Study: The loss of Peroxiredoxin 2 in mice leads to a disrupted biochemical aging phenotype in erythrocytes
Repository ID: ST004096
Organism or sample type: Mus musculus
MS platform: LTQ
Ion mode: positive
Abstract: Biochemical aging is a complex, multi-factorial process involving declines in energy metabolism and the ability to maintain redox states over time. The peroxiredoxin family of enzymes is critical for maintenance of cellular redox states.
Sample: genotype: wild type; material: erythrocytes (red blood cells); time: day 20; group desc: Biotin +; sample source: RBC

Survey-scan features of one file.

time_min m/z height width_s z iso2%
4.72 348.2 8.6e3 10 - -
4.72 400.4 8.5e3 10 - -
4.72 709.2 7.8e3 2 - -
4.72 445.3 4.2e4 2 1 -
4.72 548.3 4.1e4 4 - -
4.72 581.9 3.9e4 2 1 -
4.72 390.3 2.5e4 3 - -
4.72 714.1 2.0e4 1 - -
4.72 575.2 1.9e4 2 - -
4.72 344.2 1.2e4 8 - -
4.72 422.4 1.1e4 2 - -
4.72 404.3 7.7e3 9 - -
4.72 405.1 7.4e3 7 - -
4.72 381.3 7.3e3 10 - -
4.73 727.1 5.5e4 2 - -
4.73 590.9 3.6e4 2 - -
4.73 592.7 2.7e4 3 - -
4.73 583.9 2.6e4 2 - -
4.73 251.1 2.3e4 37 - -
4.73 423.0 1.5e4 4 1 -
4.73 416.4 9.2e3 5 - -
4.73 362.2 8.3e3 9 - -
4.74 592.3 2.9e4 3 - -
4.74 745.5 2.7e4 2 - -
4.74 581.0 2.0e4 3 - -
4.74 810.4 1.5e4 4 - -
4.74 318.2 1.3e4 11 - -
4.75 489.3 4.1e4 2 1 -
4.75 762.4 3.7e4 2 - -
4.75 601.5 3.5e4 2 - -
4.75 605.7 3.4e4 3 - -
4.75 740.6 2.8e4 2 1 -
4.75 756.7 2.4e4 1 1 -
4.75 744.6 2.1e4 2 - -
4.75 598.3 1.9e4 3 - -
4.75 752.3 1.6e4 2 - -
4.75 322.2 1.4e4 9 - -
4.75 467.1 1.1e4 3 - -
4.75 292.1 1.1e4 10 - -
4.75 606.7 4.5e4 2 - -
4.75 610.3 4.0e4 2 - -
4.75 439.3 1.1e4 5 - -
4.76 766.8 4.0e4 2 - -
4.76 769.2 1.9e4 2 - -
4.76 520.1 1.7e4 3 - -
4.76 765.1 1.7e4 2 - -
4.76 774.4 1.4e4 2 - -
4.76 503.1 1.1e4 3 - -
4.76 511.0 1.0e4 3 - -
4.76 154.2 9.2e3 14 - -
4.76 351.1 8.2e3 7 - -
4.77 618.8 5.5e4 3 - -
4.77 533.4 5.0e4 2 - -
4.77 624.4 4.7e4 2 - -
4.77 527.3 3.0e4 3 - -
4.77 623.4 2.3e4 4 - -
4.77 519.0 1.2e4 2 - -
4.77 513.2 1.2e4 2 - -
4.77 523.0 1.2e4 2 - -
4.77 531.0 1.0e4 2 - -
4.77 536.4 4.5e4 2 1 -
4.77 307.2 4.2e4 2 - -
4.77 800.0 3.4e4 2 - -
4.77 810.8 3.3e4 3 - -
4.77 525.0 3.0e4 2 - -
4.77 788.7 2.6e4 2 - -
4.77 789.4 2.2e4 2 - -
4.77 787.7 1.6e4 2 - -
4.77 308.2 1.6e4 3 - -
4.77 326.3 1.4e4 7 - -
4.77 262.1 1.4e4 28 - -
4.77 363.0 1.3e4 2 - -
4.77 520.8 1.3e4 3 - -
4.77 512.0 7.3e3 4 - -
4.78 642.1 5.2e4 2 - -
4.78 811.4 5.1e4 3 - -
4.78 645.2 4.9e4 2 - -
4.78 546.5 3.5e4 2 - -
4.78 633.6 3.0e4 4 - -
4.78 539.3 3.0e4 2 - -
4.78 632.7 3.0e4 2 - -
4.78 193.2 2.7e4 2 - -
4.78 793.9 2.5e4 2 - -
4.78 189.1 2.5e4 36 - -
4.78 538.0 2.0e4 2 - -
4.78 791.2 1.8e4 3 - -
4.78 294.4 1.2e4 3 - -
4.78 291.2 1.2e4 21 - -
4.78 414.3 8.7e3 4 - -
4.79 821.7 5.5e4 2 1 -
4.79 813.4 4.2e4 2 - -
4.79 539.9 3.7e4 2 - -
4.79 555.9 3.7e4 2 - -
4.79 807.1 2.8e4 3 - -
4.79 286.2 1.6e4 3 - -
4.79 377.4 9.5e3 6 - -
4.79 833.5 5.5e4 2 - -
4.79 828.7 5.0e4 2 1 26
4.79 560.4 2.7e4 2 - -
4.79 407.4 1.7e4 5 - -
4.79 856.3 9.0e3 4 - -
4.79 415.2 7.0e3 5 - -
4.80 681.1 5.0e4 2 - -
4.80 575.5 4.7e4 1 - -
4.80 843.9 4.6e4 2 - -
4.80 690.0 3.9e4 3 - -
4.80 827.6 3.7e4 3 - -
4.80 854.9 3.4e4 2 - -
4.80 835.2 3.2e4 2 1 -
4.80 266.2 2.0e4 2 - -
4.80 378.6 6.7e3 4 - -
4.81 272.1 5.5e4 2 - -
4.81 255.3 5.4e4 3 - -
4.81 342.1 1.6e4 1 - -
4.81 238.1 1.4e4 5 - -
4.81 363.7 1.0e4 3 - -
4.81 868.5 4.4e4 2 - -
4.81 857.3 4.1e4 2 - -
4.81 277.2 1.5e4 4 - -
4.81 371.2 1.2e4 2 - -
4.82 704.6 3.9e4 2 - -
4.82 896.8 1.5e4 2 - -
4.82 275.3 1.3e4 3 - -
4.83 507.1 1.3e4 2 - -
4.83 941.2 1.1e4 2 - -
4.83 537.0 5.5e4 2 - -
4.83 766.9 4.7e4 4 - -
4.83 634.3 3.9e4 3 - -
4.83 938.8 3.9e4 1 - -
4.83 240.1 3.0e4 2 - -
4.83 895.2 2.5e4 2 - -
4.83 545.4 2.2e4 2 - -
4.83 932.3 1.8e4 2 - -
4.83 530.3 1.7e4 4 - -
4.83 534.5 1.5e4 4 - -
4.84 760.1 4.8e4 2 - -
4.84 742.2 4.3e4 2 - -
4.84 641.3 4.3e4 2 - -
4.84 282.3 3.1e4 2 - -
4.84 774.1 3.1e4 3 - -
4.84 759.5 2.8e4 3 - -
4.84 857.8 2.0e4 4 - -
4.85 572.4 5.4e4 2 - -
4.85 980.2 5.0e4 2 - -
4.85 559.3 3.7e4 1 - -
4.85 553.2 3.1e4 2 - -
4.85 337.2 1.2e4 5 - -
4.85 965.6 1.0e4 4 - -
4.85 802.2 5.5e4 2 - -
4.85 662.0 5.5e4 3 - -
4.85 810.3 4.2e4 2 - -
4.85 679.4 3.7e4 2 - -
4.85 584.2 3.5e4 2 - -
4.85 804.0 3.3e4 2 - -
4.85 410.1 1.6e4 5 - -
4.85 786.1 1.6e4 4 - -
4.85 345.3 1.4e4 3 - -
4.85 351.1 1.1e4 6 - -
4.86 819.7 5.3e4 2 - -
4.86 832.3 5.2e4 3 - -
4.86 586.2 5.0e4 2 - -
4.86 672.4 4.7e4 3 - -
4.86 585.0 4.2e4 2 - -
4.86 576.6 3.7e4 3 - -
4.86 695.2 3.2e4 4 - -
4.86 526.0 2.7e4 2 - -
4.86 813.2 2.3e4 3 - -
4.87 858.4 4.2e4 2 - -
4.87 720.7 3.8e4 2 1 -
4.87 867.4 3.3e4 2 - -
4.87 628.1 2.7e4 2 - -
4.87 707.2 2.6e4 2 - -
4.87 290.3 2.5e4 2 - -
4.87 837.5 2.5e4 2 1 -
4.87 710.1 2.3e4 2 - -
4.87 318.1 1.4e4 3 - -
4.87 408.8 1.3e4 2 - -
4.87 381.8 1.1e4 4 - -
4.87 501.3 1.0e4 3 - -
4.87 119.1 1.0e4 13 - -
4.87 821.6 8.2e3 3 - -
4.87 129.1 5.2e4 95 - -
4.87 722.9 3.7e4 3 - -
4.87 622.3 2.6e4 2 - -
4.87 590.0 2.2e4 4 - -
4.87 939.2 2.0e4 4 - -
4.87 952.7 1.2e4 4 - -
4.87 602.6 1.1e4 4 - -
4.87 125.2 7.0e3 14 - -
4.87 107.1 6.6e3 13 - -
4.88 353.5 2.2e4 7 - -
4.88 336.5 2.1e4 3 - -
4.88 653.5 2.0e4 2 - -
4.88 605.2 1.9e4 2 - -
4.88 435.1 1.5e4 3 - -
4.89 412.1 2.5e4 6 - -
4.89 645.4 1.6e4 3 - -
4.89 888.5 1.2e4 5 - -
4.89 890.4 9.6e3 3 - -
4.89 339.4 1.0e4 3 - -
